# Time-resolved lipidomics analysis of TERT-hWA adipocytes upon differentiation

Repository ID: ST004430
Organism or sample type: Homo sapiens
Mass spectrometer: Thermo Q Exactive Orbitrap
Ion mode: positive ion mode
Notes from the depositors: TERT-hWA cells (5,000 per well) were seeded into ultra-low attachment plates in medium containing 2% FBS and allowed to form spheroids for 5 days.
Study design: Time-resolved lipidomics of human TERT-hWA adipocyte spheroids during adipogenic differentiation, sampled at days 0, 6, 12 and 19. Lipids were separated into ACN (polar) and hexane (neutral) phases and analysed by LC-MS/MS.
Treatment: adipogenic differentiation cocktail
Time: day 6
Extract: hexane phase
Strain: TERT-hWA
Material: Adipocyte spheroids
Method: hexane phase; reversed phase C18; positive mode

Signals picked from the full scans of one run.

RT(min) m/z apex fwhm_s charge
2.89 315.232 2.3e4 11 -
2.93 388.271 1.8e5 11 -
2.93 402.358 1.3e5 19 1
2.93 343.212 1.0e5 11 -
2.93 648.469 9.5e4 11 -
2.93 398.291 7.1e4 13 -
2.93 362.853 5.9e4 298 -
2.93 384.311 5.7e4 19 -
2.93 378.301 5.0e4 19 -
2.93 426.323 3.8e4 24 -
2.93 299.351 2.7e4 67 -
2.93 294.170 1.8e4 19 -
2.93 364.851 1.7e4 43 -
2.97 372.348 1.7e5 19 1
2.97 510.401 6.8e4 13 -
2.97 350.291 1.9e4 13 -
3.02 430.317 2.4e5 8 -
3.02 570.458 2.0e5 255 -
3.02 604.443 1.7e5 13 -
3.02 402.286 1.2e5 8 -
3.02 386.291 9.4e4 13 -
3.02 392.337 7.6e4 16 -
3.02 544.385 6.1e4 13 -
3.02 416.301 4.5e4 19 -
3.02 267.159 2.1e4 53 -
3.06 323.222 1.1e5 13 -
3.06 502.317 6.4e4 13 -
3.06 428.374 2.7e4 24 -
3.06 472.827 2.3e4 102 -
3.06 321.206 2.3e4 56 -
3.06 362.217 1.5e4 35 -
3.10 530.349 1.7e5 13 1
3.10 306.243 1.3e5 13 1
3.10 466.375 8.3e4 19 -
3.10 500.359 7.3e4 13 -
3.10 450.322 6.3e4 169 -
3.10 407.337 2.9e4 13 -
3.10 348.290 2.8e4 13 -
3.10 326.306 2.8e4 108 -
3.10 746.563 2.2e4 97 -
3.10 488.799 2.1e4 108 -
3.10 614.819 1.9e4 16 -
3.15 303.232 3.8e4 91 -
3.15 284.267 3.1e4 113 -
3.15 376.191 3.0e4 13 -
3.15 485.113 3.0e4 19 -
3.15 271.170 1.6e4 40 -
3.20 329.245 2.0e5 14 1
3.20 480.158 1.9e5 24 1
3.20 463.131 1.5e5 24 1
3.20 289.253 1.1e5 14 -
3.20 363.311 1.0e5 16 -
3.20 320.280 1.0e5 14 -
3.20 336.290 9.3e4 19 -
3.20 348.311 8.9e4 16 -
3.20 530.370 7.7e4 11 -
3.20 313.214 6.2e4 19 -
3.20 346.881 4.8e4 285 -
3.20 303.253 4.4e4 11 -
3.20 414.868 4.2e4 126 -
3.20 370.272 3.6e4 13 -
3.20 371.102 2.3e4 19 -
3.20 297.083 2.2e4 19 -
3.20 378.839 2.0e4 94 -
3.20 283.176 1.8e4 53 -
3.24 422.348 9.0e4 13 -
3.24 460.306 7.1e4 11 -
3.24 273.221 5.4e4 32 -
3.24 536.166 4.0e4 169 -
3.24 432.277 4.0e4 11 -
3.24 261.222 2.7e4 110 -
3.24 540.413 2.6e4 24 -
3.28 253.180 1.2e5 24 -
3.28 456.333 1.0e5 13 -
3.28 358.296 9.3e4 13 -
3.28 365.346 8.0e4 19 -
3.28 313.238 6.6e4 11 -
3.28 341.267 3.2e4 11 -
3.28 272.150 1.9e4 53 -
3.28 261.110 1.9e4 97 -
3.33 432.369 6.4e4 21 -
3.33 356.316 4.9e4 29 -
3.33 352.322 4.9e4 24 -
3.33 422.291 4.4e4 164 -
3.33 342.337 2.8e4 78 -
3.33 298.238 2.3e4 59 -
3.33 274.165 2.0e4 118 -
3.33 378.301 1.8e4 13 -
3.33 336.238 1.7e4 27 -
3.37 297.241 1.7e5 16 -
3.37 311.256 1.2e5 59 -
3.37 409.293 3.2e4 11 -
3.37 418.810 2.2e4 72 -
3.42 418.317 1.7e5 13 1
3.42 390.286 1.2e5 11 -
3.42 412.306 9.1e4 13 -
3.42 390.301 6.8e4 21 -
3.42 291.196 3.2e4 16 -
3.42 272.945 2.6e4 83 -
3.42 318.243 2.2e4 70 -
3.46 448.364 1.2e5 11 -
3.46 378.322 9.1e4 16 -
3.46 500.395 6.4e4 13 -
3.46 372.311 2.7e4 32 -
3.46 373.070 2.6e4 113 -
3.46 406.353 2.5e4 24 -
3.46 453.342 2.2e4 83 -
3.46 427.847 2.1e4 37 -
3.51 492.333 2.0e5 11 1
3.51 429.263 1.3e5 13 -
3.51 446.349 9.3e4 11 -
3.51 466.411 4.3e4 155 -
3.51 401.411 2.3e4 51 -
3.51 566.815 2.2e4 45 -
3.51 294.207 2.1e4 48 -
3.51 634.877 2.1e4 19 -
3.51 371.316 2.0e4 59 -
3.51 436.364 1.7e4 27 -
3.51 440.386 1.6e4 21 -
3.55 411.173 6.0e4 70 -
3.55 683.368 2.6e4 48 -
3.55 409.315 1.8e4 26 -
3.55 655.337 1.8e4 19 -
3.60 337.235 2.4e5 11 -
3.60 333.300 1.4e5 35 -
3.60 539.320 3.7e4 13 -
3.60 346.296 3.5e4 19 -
3.60 307.857 3.3e4 151 -
3.60 408.781 2.4e4 113 -
3.60 391.342 2.2e4 27 -
3.64 375.196 1.3e5 11 -
3.64 456.231 1.1e5 80 1
3.64 456.369 9.6e4 11 -
3.64 380.280 8.3e4 21 -
3.64 452.338 7.2e4 217 -
3.64 368.280 6.9e4 13 -
3.64 335.222 6.6e4 27 -
3.64 396.312 4.2e4 11 -
3.64 402.301 3.5e4 13 -
3.64 338.342 3.1e4 53 -
3.64 344.316 3.1e4 169 -
3.64 423.388 2.8e4 19 -
3.64 498.278 2.8e4 67 -
3.64 287.237 2.7e4 11 -
3.64 269.075 2.7e4 80 -
3.64 379.917 2.6e4 56 -
3.64 357.204 2.4e4 11 -
3.64 388.255 2.3e4 35 -
3.64 257.190 2.2e4 113 -
3.64 329.361 2.2e4 86 -
3.64 394.296 2.0e4 40 -
3.64 451.326 1.7e4 48 -
3.68 682.364 5.8e4 110 -
3.68 490.870 2.7e4 75 -
3.68 360.850 2.2e4 78 -
3.68 359.859 1.9e4 16 -
3.73 271.033 5.4e4 99 -
3.73 334.295 4.9e4 19 -
3.73 351.100 3.8e4 88 -
3.73 460.306 3.1e4 16 -
3.73 555.177 2.8e4 53 -
3.73 303.272 2.7e4 13 -
3.73 297.279 2.4e4 64 -
3.73 504.860 2.1e4 27 -
3.77 716.553 4.1e4 16 -
3.77 557.415 3.5e4 69 -
3.77 416.813 3.4e4 105 -
3.77 513.389 3.2e4 72 2
3.77 436.871 2.9e4 86 -
3.77 335.256 2.5e4 48 -
3.77 304.301 2.2e4 11 -
3.77 430.409 2.1e4 45 -
3.82 582.208 3.1e4 88 -
3.82 285.222 2.1e4 29 -
3.86 672.526 5.6e4 32 -
3.86 432.838 4.2e4 14 -
3.86 482.856 4.1e4 199 -
3.86 259.123 4.0e4 304 -
3.86 629.370 3.4e4 151 -
3.86 404.820 3.3e4 172 -
3.91 474.379 2.5e5 11 -
3.91 450.282 2.4e5 8 -
3.91 474.343 2.3e5 8 -
3.91 384.311 2.1e5 14 -
3.91 395.357 1.6e5 56 -
3.91 412.343 1.4e5 14 -
3.91 658.511 1.4e5 16 -
3.91 543.351 1.2e5 8 -
3.91 398.400 7.6e4 22 -
3.91 285.335 5.2e4 123 -
3.91 301.293 5.1e4 22 -
3.91 265.180 5.1e4 32 -
3.91 313.256 4.8e4 21 -
3.95 270.279 2.4e5 16 -
3.95 409.234 1.8e5 22 -
3.95 475.376 1.6e5 11 -
3.95 628.500 1.5e5 16 1
3.95 288.922 1.4e5 351 -
3.95 422.385 1.1e5 104 -
3.95 356.353 8.5e4 123 -
3.95 372.882 8.4e4 255 -
3.95 274.217 8.1e4 11 -
3.95 654.333 6.6e4 62 -
3.95 440.870 6.4e4 346 -
3.95 278.269 5.9e4 27 -
3.95 444.288 5.0e4 67 -
3.95 259.206 5.0e4 279 -
3.95 299.258 3.9e4 57 -
4.00 378.358 1.6e5 158 1
4.00 468.348 1.6e5 16 -
4.00 304.895 1.3e5 292 -
4.00 775.477 9.5e4 14 -
4.00 356.910 9.5e4 236 -
4.00 430.841 7.0e4 169 -
4.00 348.825 5.8e4 314 -
4.00 498.828 5.1e4 145 -
4.00 377.327 4.8e4 193 -
4.00 287.155 4.8e4 316 -
4.00 251.128 4.0e4 78 -
4.00 295.957 3.9e4 123 -
4.00 508.858 3.9e4 161 -
4.00 375.067 3.3e4 99 -
4.00 346.010 2.6e4 188 -
4.04 357.243 2.0e5 16 -
4.04 584.474 2.0e5 19 1
4.04 256.264 1.3e5 105 -
4.04 328.358 1.1e5 268 -
4.04 375.196 7.0e4 8 -
4.09 508.189 2.8e4 70 -
4.09 488.799 2.2e4 19 -
4.13 430.390 1.3e5 22 -
4.13 311.295 3.8e4 129 -
4.13 394.295 3.3e4 43 -
4.13 422.348 3.0e4 16 -
4.13 349.237 2.8e4 24 -
4.13 362.866 2.7e4 64 -
4.13 390.799 2.1e4 24 -
4.18 400.379 2.3e5 19 1
4.18 405.183 2.0e5 11 1
4.18 398.270 1.2e5 11 -
4.18 380.280 5.4e4 64 -
4.18 282.835 4.8e4 239 -
4.18 420.812 3.1e4 40 -
4.18 297.279 2.7e4 24 -
4.18 378.335 2.7e4 22 -
4.18 352.825 2.7e4 27 -
4.22 537.150 2.9e4 11 -
4.27 371.102 6.4e4 19 -
4.31 330.301 1.7e5 16 -
4.31 313.274 9.0e4 27 -
4.31 335.256 7.3e4 19 -
4.31 295.263 6.4e4 24 -
4.31 370.369 4.0e4 83 -
4.31 344.316 3.2e4 64 -
4.31 352.233 2.7e4 38 -
4.31 257.267 2.6e4 30 -
4.31 286.202 2.5e4 54 -
4.31 659.513 2.1e4 22 -
4.36 401.306 2.0e5 8 -
4.36 446.364 1.2e5 8 -
4.36 601.440 3.1e4 43 -
4.36 469.863 2.2e4 37 -
4.36 384.208 2.0e4 21 -
4.40 486.359 7.0e4 13 -
4.45 288.233 1.6e5 11 -
4.45 282.280 7.6e4 16 -
4.45 308.295 7.2e4 13 -
4.45 391.342 5.8e4 19 -
4.45 579.427 4.6e4 51 2
4.45 557.415 4.4e4 72 2
4.45 437.404 2.5e4 16 -
4.45 480.158 2.5e4 40 -
4.45 336.851 1.7e4 11 -
4.49 459.267 2.4e5 8 -
4.49 476.293 1.9e5 8 1
4.49 400.285 9.9e4 11 -
4.49 498.278 4.0e4 88 -
4.49 316.212 2.9e4 62 -
4.49 505.350 2.6e4 13 -
4.49 330.264 2.3e4 26 -
4.49 339.272 2.2e4 35 -
4.49 458.787 2.1e4 19 -
4.49 318.243 1.8e4 16 -
4.54 470.364 1.8e5 8 1
4.54 535.401 5.9e4 67 2
4.54 261.110 2.6e4 35 -
4.54 322.295 2.3e4 51 -
4.58 392.374 2.0e5 16 1
4.58 347.316 9.4e4 16 -
4.58 310.913 2.0e4 19 -
4.58 253.216 2.0e4 38 -
4.63 513.388 6.3e4 62 2
4.63 385.236 6.2e4 86 -
4.63 424.898 5.3e4 346 -
4.63 385.351 3.4e4 91 -
4.67 408.311 1.5e5 67 1
4.67 431.385 1.4e5 13 -
4.67 562.818 3.5e4 72 -
4.67 480.389 2.6e4 29 -
4.67 274.165 2.4e4 56 -
4.67 295.227 2.3e4 16 -
4.67 325.311 2.2e4 46 -
4.72 348.348 2.2e5 27 1
4.72 303.290 2.0e5 27 1
4.72 393.290 1.5e5 26 -
4.72 429.406 1.5e5 97 -
4.72 405.183 7.0e4 13 -
4.72 325.272 6.1e4 29 -
4.72 262.253 2.8e4 67 -
4.72 314.306 2.7e4 43 -
4.76 390.196 2.5e5 13 1
4.76 558.417 2.0e5 8 -
4.76 513.359 1.9e5 8 -
4.76 397.298 1.2e5 11 -
4.76 415.250 7.4e4 13 -
4.76 469.362 4.2e4 69 -
4.76 303.232 2.8e4 62 -
4.80 491.374 5.5e4 94 2
4.80 372.348 5.0e4 21 -
4.80 326.306 3.9e4 45 -
4.80 450.380 3.2e4 54 -
4.80 418.810 2.9e4 80 -
4.80 422.304 2.5e4 53 -
4.80 528.772 2.3e4 19 -
4.80 368.872 2.3e4 51 -
4.80 444.405 2.1e4 11 -
4.85 906.574 3.2e4 32 -
4.85 552.354 2.3e4 11 -
4.89 885.368 2.2e5 8 -
4.89 356.280 1.1e5 107 -
4.89 832.637 3.8e4 37 -
4.89 318.166 3.0e4 67 -
4.89 379.361 2.9e4 16 -
4.89 876.662 2.6e4 27 -
4.94 363.253 1.2e5 69 1
4.94 460.364 9.4e4 13 -
4.94 386.327 3.6e4 29 -
4.94 788.611 3.2e4 67 -
4.94 955.498 3.0e4 32 -
4.94 722.499 2.4e4 32 -
4.98 519.372 1.2e5 13 -
4.98 516.427 6.0e4 19 -
4.98 392.337 4.6e4 97 -
4.98 430.410 4.2e4 70 -
4.98 744.584 2.9e4 56 -
4.98 560.872 2.4e4 19 -
5.02 425.306 2.5e5 11 -
5.02 431.385 2.2e5 13 1
5.02 384.348 1.3e5 99 -
5.02 406.330 1.3e5 88 1
5.02 493.351 7.9e4 19 -
5.02 488.395 7.6e4 26 -
5.02 350.822 3.9e4 239 -
5.02 488.374 3.6e4 13 -
5.02 700.558 3.5e4 37 -
5.02 502.390 3.2e4 13 -
5.02 346.223 3.2e4 62 -
5.02 304.212 2.8e4 72 -
5.02 702.537 2.7e4 72 -
5.02 280.097 2.6e4 43 -
5.02 577.333 2.6e4 16 -
5.07 927.503 6.6e4 32 1
5.07 377.269 5.6e4 45 -
5.07 465.299 4.8e4 13 -
5.07 403.362 4.2e4 32 -
5.07 911.528 3.0e4 21 -
5.07 384.384 2.8e4 62 -
5.07 381.341 2.5e4 80 -
5.07 436.303 2.3e4 24 -
5.11 355.227 1.0e5 19 -
5.11 637.469 5.6e4 37 -
5.11 406.352 4.7e4 107 -
5.11 659.482 4.3e4 61 2
5.11 415.187 4.3e4 384 -
5.11 370.129 3.0e4 69 -
5.11 332.207 2.6e4 77 -
5.11 265.180 2.2e4 29 -
5.16 451.282 2.1e5 11 -
5.16 474.359 1.3e5 11 -
5.16 615.958 5.9e4 56 -
5.16 365.267 5.8e4 13 -
5.16 444.324 5.7e4 43 -
5.16 656.532 4.3e4 24 -
5.16 440.447 4.2e4 21 -
5.16 399.267 3.8e4 16 -
5.16 681.495 3.8e4 69 2
5.16 412.416 3.5e4 48 -
5.16 352.233 3.3e4 30 -
5.16 725.521 2.1e4 24 -
5.20 339.287 9.3e4 21 -
5.20 549.417 6.5e4 67 -
5.20 612.505 5.7e4 19 -
5.20 294.264 2.8e4 77 -
5.20 294.228 2.3e4 21 -
5.24 656.227 2.1e5 16 1
5.24 593.443 7.5e4 51 -
5.24 340.394 4.6e4 59 -
5.24 357.300 4.0e4 40 -
5.24 379.282 3.6e4 40 -
5.24 505.892 2.5e4 16 -
